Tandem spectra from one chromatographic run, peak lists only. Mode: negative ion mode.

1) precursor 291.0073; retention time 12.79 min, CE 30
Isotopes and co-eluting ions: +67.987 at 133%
large (>15%):
71.0074,130.0153,131.0125,145.0287,154.9919,186.9975,204.9886,207.0045,222.9977,230.9856,242.9847,244.0263,250.9949,270.9756
small (<15%):
58.8950,78.9576,108.9890,144.0318,210.9824,245.0273,247.0590

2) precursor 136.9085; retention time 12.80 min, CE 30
large (>15%):
92.9184,108.8984

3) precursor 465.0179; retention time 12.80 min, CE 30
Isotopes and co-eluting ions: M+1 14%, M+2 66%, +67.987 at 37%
large (>15%):
252.9907,261.0124,266.9845,272.9971,281.0203,300.9885,320.9975,341.0071
small (<15%):
51.9063,93.0511,133.8618,255.0065,293.0036,305.0004,317.9913,361.0126,455.0153

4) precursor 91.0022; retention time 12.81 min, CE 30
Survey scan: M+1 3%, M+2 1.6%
large (>15%):
70.0088,70.3172
small (<15%):
56.6469,63.8594,74.1251,84.6060,88.5032

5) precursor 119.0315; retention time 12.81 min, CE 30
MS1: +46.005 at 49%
large (>15%):
52.8872,55.2027,60.4411,68.5519,70.3810,70.5909,94.6621,104.9559,116.2613

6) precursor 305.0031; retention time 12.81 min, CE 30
large (>15%):
173.0274,174.0226,175.0198,216.9884,244.9835,264.9880,284.9952,287.0358,288.0350
small (<15%):
130.0158,131.0127,154.9919,178.9909,181.0066,201.0137,214.9918,220.9836,224.9977,243.0312,244.0271,261.0414,262.0392,286.0418

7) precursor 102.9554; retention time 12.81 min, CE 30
large (>15%):
55.8998,87.9240

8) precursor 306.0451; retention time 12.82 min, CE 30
large (>15%):
131.0127,174.0227,175.0198,244.9830,262.0389,264.9877,266.9837,287.0405,288.0343,289.0289
small (<15%):
92.9941,130.0158,154.9919,173.0276,178.9932,190.9920,216.9887,219.0274,226.9924,244.0264,245.9869,246.9994,261.0403,263.0355,265.9942,284.9941,306.0439

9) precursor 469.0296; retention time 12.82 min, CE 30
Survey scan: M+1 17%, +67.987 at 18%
large (>15%):
278.9842,284.9944,305.0006,325.0073,344.9737
small (<15%):
248.9929,264.9890,266.9887,298.9925,300.9934,306.0033,316.9826,320.9976,348.9922,362.9986,364.9809,368.9885,403.3747,465.2086

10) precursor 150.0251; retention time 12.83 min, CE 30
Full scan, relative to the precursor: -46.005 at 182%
large (>15%):
104.0189,105.0161
small (<15%):
92.9269,94.9247,130.0156,131.0128

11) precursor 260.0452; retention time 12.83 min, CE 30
large (>15%):
129.0201,130.0156,131.0126,217.0333
small (<15%):
128.0239,216.0386,218.0312,230.9856,242.0349,243.0312,260.0470

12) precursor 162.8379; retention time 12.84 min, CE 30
large (>15%):
118.9910,162.8384
small (<15%):
92.9941,94.9344,116.9433,131.0126,142.9914

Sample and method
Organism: Homo sapiens
MS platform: Agilent 6545 QTOF
Genotype: control (empty vector)
Strain: MDA-MB-231
Extract: 80% methanol
Material: breast cancer cells
Sample: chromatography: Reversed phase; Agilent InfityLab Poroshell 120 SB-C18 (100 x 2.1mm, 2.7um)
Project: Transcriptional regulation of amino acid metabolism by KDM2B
